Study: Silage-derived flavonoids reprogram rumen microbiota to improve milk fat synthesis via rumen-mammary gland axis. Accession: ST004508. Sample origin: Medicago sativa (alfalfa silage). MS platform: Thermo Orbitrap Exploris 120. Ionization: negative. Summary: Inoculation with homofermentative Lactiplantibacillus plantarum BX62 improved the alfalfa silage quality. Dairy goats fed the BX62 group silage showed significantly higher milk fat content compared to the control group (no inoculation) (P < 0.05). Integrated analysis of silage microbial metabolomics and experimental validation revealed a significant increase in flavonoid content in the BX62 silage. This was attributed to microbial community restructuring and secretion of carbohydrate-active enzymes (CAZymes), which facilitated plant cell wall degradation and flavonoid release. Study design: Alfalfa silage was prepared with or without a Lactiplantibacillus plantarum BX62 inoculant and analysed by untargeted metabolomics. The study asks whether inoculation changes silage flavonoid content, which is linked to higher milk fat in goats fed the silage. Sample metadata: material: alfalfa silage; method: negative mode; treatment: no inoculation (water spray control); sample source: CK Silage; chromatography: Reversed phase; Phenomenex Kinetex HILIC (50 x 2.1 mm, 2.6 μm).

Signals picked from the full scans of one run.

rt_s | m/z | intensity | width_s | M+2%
183 | 294.133 | 2.8e6 | 3 | -
183 | 303.050 | 2.3e6 | 3 | -
183 | 225.149 | 2.3e6 | 4 | -
183 | 303.180 | 1.7e6 | 11 | -
183 | 303.134 | 1.7e6 | 4 | -
183 | 359.112 | 1.2e6 | 2 | -
183 | 261.125 | 3.5e6 | 4 | 32
183 | 401.122 | 3.1e6 | 3 | -
183 | 615.190 | 2.6e6 | 2 | -
183 | 509.091 | 2.1e6 | 6 | -
183 | 255.040 | 2.0e6 | 7 | -
183 | 523.143 | 1.9e6 | 3 | -
183 | 192.996 | 1.3e6 | 3 | -
183 | 251.055 | 9.2e5 | 5 | -
183 | 255.123 | 3.8e6 | 3 | -
183 | 264.123 | 1.1e6 | 3 | -
183 | 211.050 | 1.0e6 | 6 | -
184 | 419.133 | 5.9e6 | 3 | -
184 | 394.107 | 2.1e6 | 4 | -
184 | 87.692 | 2.1e6 | 4 | -
184 | 591.124 | 1.8e6 | 2 | -
184 | 494.105 | 1.5e6 | 4 | -
184 | 693.277 | 1.3e6 | 4 | -
184 | 258.134 | 1.0e6 | 4 | -
184 | 483.152 | 1.0e6 | 5 | -
184 | 579.135 | 1.0e6 | 5 | -
184 | 261.169 | 5.2e6 | 5 | -
184 | 109.029 | 4.9e6 | 6 | -
184 | 273.039 | 3.3e6 | 3 | -
184 | 843.159 | 2.8e6 | 6 | -
184 | 433.170 | 2.7e6 | 4 | -
184 | 307.045 | 2.0e6 | 7 | -
184 | 603.076 | 1.7e6 | 2 | -
184 | 343.092 | 1.2e6 | 4 | -
184 | 311.076 | 1.1e6 | 4 | -
184 | 455.060 | 1.0e6 | 2 | -
184 | 506.195 | 9.8e5 | 3 | -
184 | 340.580 | 9.7e5 | 3 | -
184 | 513.196 | 7.4e6 | 3 | -
184 | 507.149 | 4.6e6 | 6 | -
184 | 373.139 | 4.5e6 | 3 | -
184 | 751.294 | 2.9e6 | 4 | -
184 | 467.158 | 2.3e6 | 5 | -
184 | 303.088 | 1.4e6 | 4 | -
185 | 494.086 | 6.6e6 | 5 | -
185 | 353.086 | 6.1e6 | 4 | -
185 | 320.116 | 5.1e6 | 4 | -
185 | 359.078 | 4.7e6 | 4 | -
185 | 759.210 | 3.7e6 | 6 | -
185 | 135.008 | 3.0e6 | 6 | -
185 | 383.078 | 2.9e6 | 4 | -
185 | 407.077 | 2.6e6 | 4 | -
185 | 463.086 | 2.2e6 | 3 | -
185 | 479.100 | 2.0e6 | 4 | -
185 | 217.144 | 1.5e6 | 3 | -
185 | 541.169 | 1.3e6 | 3 | -
185 | 161.024 | 1.1e6 | 3 | -
185 | 431.133 | 1.1e6 | 2 | -
185 | 185.117 | 1.1e6 | 3 | -
185 | 464.205 | 9.7e5 | 3 | -
185 | 177.055 | 4.6e6 | 3 | -
185 | 195.102 | 2.5e6 | 3 | -
185 | 524.201 | 2.3e6 | 3 | -
185 | 338.159 | 1.8e6 | 3 | -
185 | 297.169 | 1.8e6 | 3 | -
185 | 241.143 | 1.7e6 | 8 | -
185 | 805.214 | 1.4e6 | 4 | -
185 | 283.154 | 7.4e6 | 4 | -
185 | 411.131 | 5.0e6 | 4 | -
185 | 271.165 | 2.6e6 | 3 | -
185 | 195.138 | 2.6e6 | 4 | -
185 | 447.185 | 2.4e6 | 3 | -
185 | 329.113 | 2.3e6 | 3 | -
185 | 767.164 | 1.8e6 | 4 | -
185 | 631.237 | 1.7e6 | 5 | -
185 | 1015.305 | 1.6e6 | 9 | -
185 | 651.190 | 1.3e6 | 4 | -
185 | 341.102 | 1.3e6 | 3 | -
185 | 581.200 | 9.5e5 | 2 | -
185 | 519.111 | 9.4e5 | 4 | -
186 | 679.221 | 7.5e6 | 4 | 10
186 | 459.128 | 4.9e6 | 5 | -
186 | 813.149 | 4.7e6 | 4 | -
186 | 891.362 | 3.9e6 | 4 | -
186 | 393.048 | 3.5e6 | 4 | -
186 | 378.176 | 3.1e6 | 3 | -
186 | 301.070 | 2.8e6 | 3 | -
186 | 267.086 | 2.7e6 | 4 | -
186 | 591.199 | 2.2e6 | 3 | -
186 | 179.107 | 2.1e6 | 3 | -
186 | 887.688 | 1.8e6 | 2 | -
186 | 344.170 | 1.4e6 | 8 | -
186 | 393.082 | 1.2e6 | 2 | -
186 | 872.181 | 1.0e6 | 3 | -
186 | 645.253 | 1.0e6 | 4 | -
186 | 373.127 | 3.9e6 | 5 | -
186 | 244.118 | 2.5e6 | 4 | -
186 | 288.180 | 1.2e6 | 3 | -
186 | 329.170 | 1.1e6 | 5 | -
186 | 237.076 | 9.6e5 | 4 | -
186 | 943.175 | 3.5e6 | 4 | -
186 | 960.197 | 2.8e6 | 3 | -
186 | 147.044 | 1.8e6 | 3 | -
186 | 355.102 | 1.4e6 | 5 | -
187 | 553.206 | 4.5e6 | 4 | -
187 | 663.265 | 4.1e6 | 3 | -
187 | 273.133 | 2.9e6 | 3 | -
187 | 403.138 | 2.6e6 | 6 | -
187 | 367.102 | 2.6e6 | 4 | -
187 | 794.213 | 2.1e6 | 4 | -
187 | 271.060 | 1.3e6 | 3 | -
187 | 651.311 | 1.3e6 | 5 | -
187 | 369.132 | 1.2e6 | 2 | -
187 | 599.212 | 1.1e6 | 16 | -
187 | 200.092 | 1.0e6 | 4 | -
187 | 479.081 | 5.0e6 | 4 | -
187 | 583.200 | 3.3e6 | 3 | -
187 | 695.170 | 3.2e6 | 3 | -
187 | 462.215 | 3.0e6 | 7 | -
187 | 363.070 | 3.0e6 | 3 | -
187 | 301.176 | 2.9e6 | 4 | -
187 | 397.115 | 2.4e6 | 4 | -
187 | 495.091 | 1.8e6 | 7 | -
187 | 248.092 | 1.5e6 | 4 | -
187 | 363.129 | 1.2e6 | 4 | -
187 | 510.186 | 1.1e6 | 6 | -
187 | 295.118 | 1.1e6 | 5 | -
187 | 287.139 | 1.0e6 | 3 | -
187 | 343.117 | 9.5e5 | 3 | -
187 | 431.191 | 9.1e5 | 2 | -
188 | 1033.708 | 3.2e6 | 3 | -
188 | 299.160 | 2.5e6 | 3 | -
188 | 287.185 | 2.3e6 | 3 | -
188 | 397.198 | 2.0e6 | 5 | -
188 | 464.094 | 1.3e6 | 6 | -
188 | 314.123 | 1.2e6 | 7 | -
188 | 229.107 | 1.1e6 | 4 | -
188 | 307.117 | 1.0e6 | 4 | -
188 | 491.175 | 7.1e6 | 3 | -
188 | 211.060 | 3.2e6 | 3 | -
188 | 466.174 | 2.0e6 | 5 | -
188 | 629.222 | 1.8e6 | 6 | -
188 | 537.217 | 4.5e6 | 3 | -
188 | 696.177 | 4.2e6 | 3 | -
188 | 397.140 | 3.1e6 | 3 | -
188 | 708.175 | 2.9e6 | 3 | -
188 | 259.118 | 2.6e6 | 6 | -
188 | 421.185 | 1.8e6 | 3 | -
188 | 411.117 | 1.3e6 | 3 | -
188 | 531.170 | 1.2e6 | 6 | -
188 | 378.154 | 1.2e6 | 3 | -
188 | 364.174 | 1.1e6 | 3 | -
188 | 461.146 | 1.1e6 | 5 | -
188 | 946.695 | 1.1e6 | 3 | -
188 | 268.105 | 9.9e5 | 3 | -
189 | 757.196 | 6.5e6 | 3 | -
189 | 429.175 | 5.6e6 | 5 | -
189 | 305.105 | 4.6e6 | 5 | -
189 | 419.169 | 4.4e6 | 3 | -
189 | 309.017 | 4.4e6 | 4 | -
189 | 1011.201 | 3.0e6 | 3 | -
189 | 221.045 | 2.5e6 | 3 | -
189 | 781.308 | 2.0e6 | 4 | -
189 | 392.073 | 1.7e6 | 4 | -
189 | 371.133 | 1.5e6 | 3 | -
189 | 615.241 | 1.4e6 | 5 | -
189 | 457.172 | 9.4e5 | 2 | -
189 | 945.190 | 4.1e6 | 5 | -
189 | 819.232 | 4.0e6 | 6 | -
189 | 1018.201 | 3.8e6 | 3 | -
189 | 329.065 | 2.6e6 | 5 | -
189 | 392.169 | 2.6e6 | 3 | -
189 | 309.133 | 2.4e6 | 7 | -
189 | 395.125 | 2.3e6 | 4 | -
189 | 477.102 | 2.2e6 | 6 | -
189 | 867.326 | 2.2e6 | 3 | -
189 | 413.146 | 1.9e6 | 3 | -
189 | 220.097 | 1.9e6 | 3 | -
189 | 400.070 | 1.7e6 | 4 | -
189 | 258.098 | 1.6e6 | 5 | -
189 | 458.238 | 1.4e6 | 11 | -
189 | 462.189 | 1.4e6 | 3 | -
189 | 242.102 | 1.3e6 | 4 | -
189 | 330.154 | 1.3e6 | 2 | -
189 | 269.175 | 1.2e6 | 2 | -
189 | 369.096 | 1.0e6 | 1 | -
189 | 246.076 | 9.7e5 | 6 | -
189 | 463.218 | 9.2e5 | 5 | -
189 | 749.278 | 9.1e5 | 10 | -
189 | 551.233 | 3.0e6 | 3 | -
189 | 300.144 | 2.8e6 | 4 | -
189 | 417.154 | 2.2e6 | 3 | -
189 | 285.133 | 2.0e6 | 6 | -
189 | 387.107 | 1.8e6 | 4 | -
189 | 375.201 | 1.7e6 | 10 | -
189 | 273.123 | 1.3e6 | 3 | -
189 | 680.165 | 1.2e6 | 5 | -
189 | 533.186 | 1.1e6 | 2 | -
189 | 274.173 | 9.2e5 | 3 | -
190 | 1003.698 | 4.3e6 | 4 | -
